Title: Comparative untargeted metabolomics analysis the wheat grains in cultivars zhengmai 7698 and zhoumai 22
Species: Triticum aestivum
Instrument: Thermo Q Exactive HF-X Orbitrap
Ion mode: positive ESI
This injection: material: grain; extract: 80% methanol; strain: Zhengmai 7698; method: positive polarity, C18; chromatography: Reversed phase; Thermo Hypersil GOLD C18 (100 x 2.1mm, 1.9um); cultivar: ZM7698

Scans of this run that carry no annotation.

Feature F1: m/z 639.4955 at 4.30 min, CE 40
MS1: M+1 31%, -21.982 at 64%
68.002/13
215.838/74
215.864/63
300.950/27
639.494/100

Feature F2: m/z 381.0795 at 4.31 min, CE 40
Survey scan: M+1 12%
134.023/16
216.967/23
216.992/100
300.953/30
381.077/64

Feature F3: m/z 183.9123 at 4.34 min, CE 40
55.935/9
67.055/3
81.071/2
86.096/3
95.049/4
95.085/2
104.107/4
105.034/26
105.935/5
106.037/6
107.933/3
120.045/2
123.044/3
125.000/3
138.055/4
138.091/4
144.001/3
148.039/60
151.965/3
166.050/100
169.977/2
183.912/39

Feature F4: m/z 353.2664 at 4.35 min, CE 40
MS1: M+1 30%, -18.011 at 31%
189.135/22
208.883/26
215.120/71
215.161/77
292.892/25
300.967/23
353.266/100

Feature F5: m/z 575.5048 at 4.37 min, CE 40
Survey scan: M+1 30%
55.055/20
81.070/27
94.119/18
161.101/20
300.953/44
318.010/17
439.383/19
575.502/100

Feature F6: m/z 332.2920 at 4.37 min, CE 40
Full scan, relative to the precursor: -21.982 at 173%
300.975/79
314.086/49
332.292/100

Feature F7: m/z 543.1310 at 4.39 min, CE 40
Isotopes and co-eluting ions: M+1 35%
53.673/7
62.445/8
62.449/8
117.730/5
119.340/6
181.640/6
213.338/20
213.363/100
300.957/32
354.205/6
543.126/16

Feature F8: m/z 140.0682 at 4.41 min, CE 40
80.946/42
114.001/42
125.023/100

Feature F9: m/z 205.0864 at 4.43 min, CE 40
58.066/100
108.081/3
145.966/2
146.060/3
159.080/2
177.956/3
190.997/4
191.972/3

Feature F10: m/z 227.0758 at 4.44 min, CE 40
55.935/31
90.977/9
130.982/11
144.998/11
167.071/6
168.925/8
169.933/7
181.049/3
181.933/5
183.912/100
185.029/11
185.928/7
186.936/6
187.045/4
196.920/6
201.923/48
203.939/11
209.928/7
213.922/12
214.931/4
219.934/13
227.075/3

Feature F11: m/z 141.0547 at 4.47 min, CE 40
80.946/89
93.043/41
116.966/66
130.982/100

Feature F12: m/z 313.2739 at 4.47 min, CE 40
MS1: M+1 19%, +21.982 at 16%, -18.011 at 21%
57.034/19
57.071/32
67.055/15
71.086/22
84.960/15
85.102/14
109.101/13
160.128/12
181.050/19
300.947/18
300.978/20
313.272/100

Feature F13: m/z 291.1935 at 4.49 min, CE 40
55.935/49
72.938/47
84.960/22
85.045/16
105.936/19
123.043/20
128.108/22
174.040/68
175.024/37
175.044/57
187.169/19
208.885/66
218.868/100
236.880/25
261.889/98
263.905/20
267.056/21
273.890/47
277.922/69
291.195/62

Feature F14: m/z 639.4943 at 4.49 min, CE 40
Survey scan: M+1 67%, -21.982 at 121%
61.908/14
86.285/13
217.430/66
217.457/47
300.952/22
639.495/100

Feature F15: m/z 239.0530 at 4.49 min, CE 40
53.940/36
55.935/38
57.071/63
71.086/45
84.960/99
90.977/33
92.055/33
181.918/98
183.913/41
196.935/35
210.884/62
224.928/100
239.052/58

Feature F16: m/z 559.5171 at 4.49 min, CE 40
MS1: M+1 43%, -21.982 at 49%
185.877/16
275.292/18
300.963/35
500.065/17
559.515/100

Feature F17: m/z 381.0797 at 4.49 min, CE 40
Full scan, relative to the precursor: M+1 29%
58.071/16
129.866/17
217.152/95
217.179/51
295.797/20
300.976/37
370.052/18
381.078/100

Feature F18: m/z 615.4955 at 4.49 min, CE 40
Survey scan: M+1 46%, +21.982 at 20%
59.998/7
163.985/9
215.253/100
300.949/16
338.090/10
361.820/8
414.848/7
615.489/79

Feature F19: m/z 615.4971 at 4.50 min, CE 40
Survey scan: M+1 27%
217.757/30
217.783/55
300.955/22
615.492/100

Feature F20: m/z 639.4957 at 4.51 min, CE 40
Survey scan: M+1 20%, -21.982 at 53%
73.065/7
150.976/8
165.101/8
214.162/100
214.188/16
300.943/10
300.983/20
639.498/47

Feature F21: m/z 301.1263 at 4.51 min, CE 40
55.935/10
84.082/10
84.960/14
181.051/13
215.970/100
230.059/10
258.052/25
265.009/9
273.029/28
286.048/29
291.038/10
297.723/12

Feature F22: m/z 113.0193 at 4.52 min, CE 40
56.610/27
60.491/25
62.454/35
64.545/24
91.223/24
103.600/26
113.023/100

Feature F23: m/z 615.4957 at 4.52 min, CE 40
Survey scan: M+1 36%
56.213/11
62.364/15
130.364/10
165.218/11
173.867/10
217.487/31
217.513/51
293.619/11
300.952/21
615.492/100

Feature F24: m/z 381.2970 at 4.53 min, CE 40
214.750/46
214.791/95
214.835/26
300.974/31
318.053/27
381.298/100

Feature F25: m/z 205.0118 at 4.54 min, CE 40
58.066/100
108.081/3
145.967/3
146.060/3
159.081/3
163.977/2
177.957/4
190.997/6
191.972/3
205.014/4

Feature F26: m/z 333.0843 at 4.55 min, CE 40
84.960/15
98.976/13
118.965/11
136.062/20
189.050/13
216.124/100
216.149/15
246.280/11
300.955/23
300.989/13
333.082/38

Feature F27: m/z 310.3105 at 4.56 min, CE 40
51.941/20
55.935/17
72.938/23
76.107/17
82.867/16
84.960/35
140.071/23
150.055/100
167.035/24
208.883/41
219.870/58
226.893/19
254.887/19
264.872/29
277.876/30
295.889/33
300.959/31
310.311/97

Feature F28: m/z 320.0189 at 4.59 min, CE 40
84.960/65
110.137/66
119.051/72
122.111/60
171.982/84
208.885/81
234.991/100
238.273/62
292.022/79
300.973/73

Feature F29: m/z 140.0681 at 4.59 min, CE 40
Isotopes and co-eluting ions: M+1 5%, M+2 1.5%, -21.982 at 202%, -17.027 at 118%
72.929/38
99.124/41
116.966/52
125.023/100

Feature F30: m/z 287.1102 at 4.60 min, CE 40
54.931/7
55.935/7
70.066/13
81.034/11
84.960/7
107.087/6
147.043/7
203.034/9
216.068/6
216.257/20
226.894/7
259.921/6
261.889/11
273.029/7
273.887/7
287.110/100

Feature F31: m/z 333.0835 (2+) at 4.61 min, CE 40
88.787/7
92.872/7
97.029/13
98.976/7
109.028/8
136.062/7
148.337/7
171.063/8
182.035/10
217.181/50
219.017/11
236.044/26
236.120/7
242.056/20
252.058/19
254.056/9
273.468/8
279.039/10
300.973/16
317.069/14
333.079/100
642.553/8

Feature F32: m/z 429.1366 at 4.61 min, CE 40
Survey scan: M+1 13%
78.090/3
84.960/3
100.082/3
214.193/28
214.220/22
239.278/3
300.963/13
429.137/100

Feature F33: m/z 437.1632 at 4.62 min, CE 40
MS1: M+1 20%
185.935/3
208.881/3
216.809/22
229.150/3
259.026/4
280.810/3
287.707/3
300.954/6
332.314/3
350.264/3
437.161/100

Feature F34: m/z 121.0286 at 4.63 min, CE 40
55.935/7
58.943/7
61.012/4
78.998/5
84.960/100
88.953/14
91.940/6
92.948/5
93.045/5
97.008/16
102.971/11
104.949/5
111.023/25

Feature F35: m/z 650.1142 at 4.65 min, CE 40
155.950/34
162.839/28
234.991/38
300.972/100
347.098/51
378.025/46

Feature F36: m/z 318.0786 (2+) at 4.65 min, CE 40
69.034/4
81.034/5
85.029/8
97.029/7
98.976/10
109.029/4
127.039/5
157.048/5
158.997/7
170.997/4
182.034/8
191.039/5
201.008/6
212.045/4
218.524/11
219.019/8
237.053/12
237.554/5
242.055/13
254.054/5
263.058/8
318.079/100

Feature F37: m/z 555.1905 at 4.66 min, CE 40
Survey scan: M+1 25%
125.039/7
126.976/8
214.019/22
214.043/100
300.973/34
338.142/8
555.190/99

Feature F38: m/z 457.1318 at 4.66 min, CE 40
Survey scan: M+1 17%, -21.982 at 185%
56.038/4
84.081/10
128.127/8
213.986/10
214.030/30
214.066/12
235.916/6
300.991/6
457.132/100

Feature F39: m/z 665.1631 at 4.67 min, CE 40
214.232/100
300.947/17
300.987/13
561.666/7
665.166/33

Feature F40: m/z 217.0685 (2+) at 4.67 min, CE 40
70.066/34
72.081/78
81.070/19
99.044/28
105.034/13
112.087/17
130.979/12
138.994/37
158.030/13
158.975/37
160.917/32
170.914/14
177.957/12
183.912/22
186.968/32
188.925/14
189.003/15
202.964/100
203.018/36
217.069/42
220.907/25
300.971/19

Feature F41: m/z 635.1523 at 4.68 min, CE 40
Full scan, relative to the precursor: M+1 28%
52.937/4
219.018/9
261.028/6
279.040/6
300.964/27
329.844/5
354.263/5
525.112/8
635.159/100

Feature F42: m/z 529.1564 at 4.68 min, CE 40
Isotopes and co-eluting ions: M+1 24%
67.940/1
300.966/2
309.703/2
318.896/1
367.103/5
529.156/100

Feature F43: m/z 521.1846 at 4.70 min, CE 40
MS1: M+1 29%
141.000/4
169.149/3
218.977/6
219.003/13
300.944/4
300.977/3
359.134/4
521.185/100

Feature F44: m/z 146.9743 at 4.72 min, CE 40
62.375/100

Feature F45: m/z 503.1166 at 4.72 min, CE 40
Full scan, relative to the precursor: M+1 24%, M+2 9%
97.029/6
98.976/10
105.075/6
158.996/14
177.008/6
219.017/10
227.084/6
237.028/8
300.959/34
503.112/100

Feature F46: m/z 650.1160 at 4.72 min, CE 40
185.042/29
201.037/57
202.042/19
203.053/20
213.954/97
300.971/27
329.085/19
330.088/18
347.094/92
348.097/84
363.088/37
364.094/33
365.104/100
366.109/97
407.116/20
408.118/24
421.134/28
422.135/50
488.146/58
494.156/48
509.150/28
510.151/66

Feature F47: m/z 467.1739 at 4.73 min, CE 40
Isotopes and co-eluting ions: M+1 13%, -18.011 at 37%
51.907/3
87.012/3
92.947/3
164.022/3
203.053/6
208.882/4
300.972/8
305.120/3
335.095/35
336.799/4
340.260/3
422.800/8
467.170/100

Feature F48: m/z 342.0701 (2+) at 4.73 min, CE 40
69.034/46
81.034/26
85.029/100
97.029/68
109.029/46
127.039/49
140.047/46
141.054/27
145.050/46
162.128/24
176.970/18
180.138/46
181.050/35
198.981/18
216.939/45
216.965/31
236.990/39
243.977/55
251.042/20
261.042/19
279.000/57
300.944/22

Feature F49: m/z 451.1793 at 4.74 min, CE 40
81.034/49
97.029/29
106.029/42
124.039/100
125.043/35
127.040/56
268.081/54
269.085/73
289.091/58
300.981/38
315.963/43
332.804/28

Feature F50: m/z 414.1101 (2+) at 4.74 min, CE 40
69.034/5
85.029/11
97.028/7
98.975/7
109.029/5
127.039/6
158.997/8
182.034/9
191.039/7
201.008/5
212.045/9
219.017/12
236.044/13
242.054/9
252.057/8
261.027/6
263.060/5
279.037/6
300.962/16
333.084/31
333.584/6
414.110/100

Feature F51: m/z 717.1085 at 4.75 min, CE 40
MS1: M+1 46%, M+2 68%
115.153/10
158.973/13
214.081/100
214.107/58
234.991/28
277.001/36
300.968/47
359.095/9
378.880/11
534.686/10
612.125/12

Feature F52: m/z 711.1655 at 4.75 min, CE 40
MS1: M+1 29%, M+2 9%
57.990/12
84.912/11
98.976/39
110.976/15
124.991/11
158.996/22
177.008/12
201.008/43
219.017/80
237.028/28
238.184/10
261.028/47
279.039/63
300.968/54
476.359/10
510.767/13
525.111/29
628.933/10
665.158/100

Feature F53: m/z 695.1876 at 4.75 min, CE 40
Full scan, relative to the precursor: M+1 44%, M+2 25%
134.941/13
169.036/19
203.040/15
214.219/90
214.245/100
245.051/23
300.966/55
333.101/13
408.949/13
649.179/20
695.180/19

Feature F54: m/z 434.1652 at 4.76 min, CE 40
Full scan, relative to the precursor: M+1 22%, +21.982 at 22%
69.034/9
81.034/7
85.029/36
97.029/15
110.060/86
122.060/5
124.039/4
127.039/14
134.060/12
145.049/12
152.070/10
176.071/5
191.070/12
220.139/8
220.163/10
236.092/6
254.102/15
272.112/23
300.973/5
373.148/5
389.690/4
434.164/100

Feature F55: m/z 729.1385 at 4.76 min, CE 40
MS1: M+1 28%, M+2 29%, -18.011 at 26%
243.208/34
300.941/95
300.983/100
669.960/41
688.564/34
709.530/44

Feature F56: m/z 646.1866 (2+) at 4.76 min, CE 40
97.029/9
98.976/5
109.029/7
127.039/7
145.049/8
158.997/7
182.034/10
191.039/6
201.008/5
212.045/6
219.018/8
219.830/5
236.044/27
236.545/6
242.055/15
252.058/13
261.028/6
279.041/5
333.084/100
333.586/22
646.186/27
665.165/6

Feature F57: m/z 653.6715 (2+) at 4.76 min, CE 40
97.029/45
109.029/32
127.039/28
140.046/57
141.054/30
145.050/71
163.060/21
192.302/14
200.985/15
216.979/14
234.990/72
267.086/14
277.001/72
300.933/14
300.975/80
379.033/26
519.079/26
541.084/30
681.134/100
682.133/19
710.024/31
1025.055/13

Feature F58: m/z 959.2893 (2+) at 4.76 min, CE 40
235.777/11
236.046/26
252.058/15
254.054/12
300.971/100
333.082/52
333.585/15
346.602/11
423.206/12
646.191/65
646.685/48
647.185/16
710.108/32
1312.522/12

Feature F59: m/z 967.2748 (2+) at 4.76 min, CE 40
159.646/11
243.792/12
270.692/10
299.460/11
300.947/100
300.991/39
571.955/11
681.136/13
713.579/36
1559.417/14

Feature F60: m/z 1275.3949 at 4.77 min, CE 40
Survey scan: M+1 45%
278.311/18
299.963/20
300.957/100
649.199/92
710.410/27
958.385/19

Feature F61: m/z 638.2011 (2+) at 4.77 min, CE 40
97.029/57
109.029/37
127.039/50
141.055/27
145.050/58
155.019/26
163.060/22
169.035/24
203.040/23
244.070/36
245.051/67
263.062/30
300.948/86
300.989/29
305.073/24
311.062/20
325.095/100
325.596/23
487.132/21
649.181/85
650.186/28
714.012/29

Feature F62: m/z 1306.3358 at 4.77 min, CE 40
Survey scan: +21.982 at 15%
146.038/21
183.792/25
234.991/47
277.001/35
300.931/75
300.991/100
356.018/40
451.383/23
681.128/85
714.172/29
878.033/27

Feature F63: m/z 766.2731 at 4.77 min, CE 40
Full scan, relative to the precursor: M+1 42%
74.097/8
140.068/100
213.794/22
213.820/94
300.973/28
